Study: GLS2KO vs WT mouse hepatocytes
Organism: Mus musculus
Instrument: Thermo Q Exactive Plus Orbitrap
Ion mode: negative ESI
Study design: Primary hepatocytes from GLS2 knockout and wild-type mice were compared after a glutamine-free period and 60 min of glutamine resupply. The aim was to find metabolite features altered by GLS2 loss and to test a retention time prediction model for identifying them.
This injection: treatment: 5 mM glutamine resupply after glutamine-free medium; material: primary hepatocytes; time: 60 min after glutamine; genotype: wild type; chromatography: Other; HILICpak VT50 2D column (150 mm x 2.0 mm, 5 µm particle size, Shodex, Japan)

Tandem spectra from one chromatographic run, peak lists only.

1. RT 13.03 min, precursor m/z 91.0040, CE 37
72.1278 | 999
81.5194 | 559
65.3564 | 504

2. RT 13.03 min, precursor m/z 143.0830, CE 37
75.0088 | 999
137.9680 | 101
105.6575 | 100
89.7880 | 92

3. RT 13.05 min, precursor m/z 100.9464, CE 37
100.9464 | 999
84.9516 | 41

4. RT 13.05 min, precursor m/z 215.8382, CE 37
215.8385 | 999
126.9053 | 515
104.9338 | 15
191.8683 | 14

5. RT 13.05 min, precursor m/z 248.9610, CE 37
98.9494 | 999
126.9054 | 110
112.9860 | 48

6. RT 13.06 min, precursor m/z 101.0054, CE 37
84.9514 | 999

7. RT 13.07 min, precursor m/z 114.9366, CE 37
114.9367 | 999
71.1037 | 118
59.6539 | 19
53.0835 | 17

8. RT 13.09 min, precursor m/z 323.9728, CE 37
126.9055 | 999
251.9518 | 103
102.0561 | 38
183.9195 | 25
122.9042 | 24
58.0588 | 22

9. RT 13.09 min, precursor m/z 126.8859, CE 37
126.9055 | 999
127.0495 | 6

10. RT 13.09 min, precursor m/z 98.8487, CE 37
82.9544 | 999

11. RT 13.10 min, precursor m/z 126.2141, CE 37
126.2154 | 999
111.9695 | 239
111.5571 | 217
77.0176 | 202
80.0361 | 185

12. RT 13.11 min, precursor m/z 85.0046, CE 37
85.0047 | 999
58.4866 | 245
51.4888 | 234
80.2129 | 226

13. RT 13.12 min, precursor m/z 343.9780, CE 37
98.9493 | 999
72.3612 | 59
72.3646 | 44
81.5133 | 36
184.3145 | 36
314.2815 | 35
218.6794 | 33
73.8979 | 31
79.2915 | 31

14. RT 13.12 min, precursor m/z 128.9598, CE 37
51.2623 | 999
72.7580 | 891
94.8679 | 794

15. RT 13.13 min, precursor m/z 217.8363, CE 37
217.8365 | 999
126.9057 | 547
138.9234 | 41
176.0585 | 40

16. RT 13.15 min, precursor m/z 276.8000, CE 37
126.9052 | 999
276.8001 | 858

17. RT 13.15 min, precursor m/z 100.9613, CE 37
84.9515 | 999

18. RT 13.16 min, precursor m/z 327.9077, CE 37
126.9054 | 999
71.0615 | 50

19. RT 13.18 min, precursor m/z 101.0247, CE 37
84.9515 | 999

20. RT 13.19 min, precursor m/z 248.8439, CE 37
98.9494 | 999
248.8443 | 179
126.9055 | 111
112.9860 | 55

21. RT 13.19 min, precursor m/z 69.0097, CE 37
69.0098 | 999
56.4752 | 659
63.3870 | 545

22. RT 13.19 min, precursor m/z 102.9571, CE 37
59.0138 | 999
57.0343 | 51
100.9630 | 41
79.9322 | 39

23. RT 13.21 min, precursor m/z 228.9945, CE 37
202.1577 | 999
104.5735 | 897
101.3197 | 836

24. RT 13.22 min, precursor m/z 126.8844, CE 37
126.9054 | 999
127.0497 | 7

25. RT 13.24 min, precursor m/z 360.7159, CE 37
360.7163 | 999
126.9055 | 813
119.1484 | 57
182.3933 | 53
58.2724 | 50
99.6929 | 46
193.4662 | 44
59.6129 | 43

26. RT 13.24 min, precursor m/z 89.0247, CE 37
89.0248 | 999
74.7301 | 243
75.3311 | 228
74.2969 | 223

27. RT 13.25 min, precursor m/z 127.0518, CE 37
126.9053 | 999
127.0515 | 6

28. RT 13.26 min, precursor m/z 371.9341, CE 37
126.9055 | 999

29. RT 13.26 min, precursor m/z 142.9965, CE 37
75.0090 | 999
72.3348 | 157
54.1961 | 101
90.3521 | 88
123.9864 | 88
137.7884 | 81

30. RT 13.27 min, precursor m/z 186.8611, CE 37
126.9054 | 999
186.8617 | 395
74.0249 | 152
120.1033 | 73
172.0341 | 70

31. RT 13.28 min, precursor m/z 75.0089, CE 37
75.0090 | 999
72.9933 | 65

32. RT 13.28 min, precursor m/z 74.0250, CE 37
70.3640 | 999
63.2422 | 868

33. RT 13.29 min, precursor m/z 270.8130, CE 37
126.9055 | 999
270.8127 | 30

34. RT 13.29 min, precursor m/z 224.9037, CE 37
126.9054 | 999
71.0384 | 75
71.0343 | 37

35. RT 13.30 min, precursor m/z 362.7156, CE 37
362.7153 | 999
126.9055 | 895
75.2018 | 72
89.4438 | 56
60.7283 | 55
68.0683 | 54
76.4132 | 54

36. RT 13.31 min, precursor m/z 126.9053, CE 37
126.9054 | 999
127.0495 | 6

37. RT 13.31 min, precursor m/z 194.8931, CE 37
126.9055 | 999
194.8926 | 37

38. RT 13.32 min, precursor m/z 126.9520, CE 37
126.9054 | 999

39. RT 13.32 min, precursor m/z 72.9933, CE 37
72.9933 | 999
72.2737 | 627

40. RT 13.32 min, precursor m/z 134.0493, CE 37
134.0479 | 999
107.0367 | 315
92.0259 | 70
61.0342 | 51
75.8846 | 47

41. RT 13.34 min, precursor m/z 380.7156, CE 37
126.9054 | 999
380.7159 | 118

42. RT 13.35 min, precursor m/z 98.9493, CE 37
98.9493 | 999
82.9543 | 43

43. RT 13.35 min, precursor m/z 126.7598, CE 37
126.9054 | 999
127.0501 | 5

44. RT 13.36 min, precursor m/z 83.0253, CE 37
83.0253 | 999
72.6039 | 70
67.2648 | 46

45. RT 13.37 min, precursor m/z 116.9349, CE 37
116.9350 | 999
73.0298 | 388
71.3169 | 94
71.3210 | 79
113.4166 | 41
106.8387 | 41
50.1770 | 36

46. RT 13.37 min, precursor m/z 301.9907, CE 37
126.9053 | 999
88.7825 | 107
107.7448 | 107
183.1816 | 105
248.5997 | 101
123.2277 | 91
197.7759 | 90
69.8235 | 88
51.3976 | 85

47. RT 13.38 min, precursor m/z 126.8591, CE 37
126.9055 | 999

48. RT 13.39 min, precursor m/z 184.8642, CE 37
126.9054 | 999
184.8646 | 370
71.2303 | 97
71.2339 | 43
97.3894 | 32
80.5463 | 24
142.5212 | 23
130.6774 | 21
95.4313 | 21
91.2583 | 21

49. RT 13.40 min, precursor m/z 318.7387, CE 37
318.7386 | 999
126.9052 | 419
71.5670 | 150
87.1776 | 32
64.3508 | 30
70.4643 | 29
110.6400 | 29
159.6830 | 28
161.7539 | 28
153.3966 | 27
78.7579 | 26
50.9403 | 25

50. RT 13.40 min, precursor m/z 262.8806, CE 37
126.9055 | 999
194.8935 | 278
178.5798 | 61
177.4085 | 56
138.7048 | 54
137.5771 | 52
58.0895 | 50

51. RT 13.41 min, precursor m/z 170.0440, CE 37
102.0565 | 999
72.4071 | 103
56.4663 | 58
150.4875 | 57
54.7049 | 53
74.4017 | 51
123.5608 | 48
53.0444 | 47
57.8789 | 46

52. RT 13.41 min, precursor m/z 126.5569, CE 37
126.9054 | 999

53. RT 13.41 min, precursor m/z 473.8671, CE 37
276.7999 | 999
126.9053 | 780
148.7410 | 66
161.0718 | 58
87.2326 | 56

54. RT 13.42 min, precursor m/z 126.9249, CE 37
126.9055 | 999
127.0480 | 6

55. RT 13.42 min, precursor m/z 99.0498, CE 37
82.9544 | 999
99.0501 | 182

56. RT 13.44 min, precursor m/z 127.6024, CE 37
72.5122 | 999
100.6793 | 653
79.5704 | 649
92.1571 | 649
82.7495 | 648
50.0296 | 609

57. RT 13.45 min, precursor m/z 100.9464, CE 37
100.9464 | 999
84.9514 | 40

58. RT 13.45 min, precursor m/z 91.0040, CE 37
72.4002 | 999
80.8674 | 739

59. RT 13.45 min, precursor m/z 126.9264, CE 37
126.9054 | 999

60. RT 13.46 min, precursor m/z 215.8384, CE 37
215.8384 | 999
126.9055 | 395
71.6718 | 68
52.7865 | 16
75.5212 | 15
207.7675 | 15
53.1952 | 14
76.5463 | 13
58.8481 | 13
54.6387 | 12

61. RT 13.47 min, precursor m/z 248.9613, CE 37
98.9493 | 999
126.9054 | 98
112.9859 | 50

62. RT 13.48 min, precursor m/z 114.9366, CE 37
114.9366 | 999
72.3991 | 24
91.6222 | 15
88.9468 | 14
61.2736 | 14
65.4165 | 14

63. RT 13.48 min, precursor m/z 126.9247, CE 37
126.9054 | 999
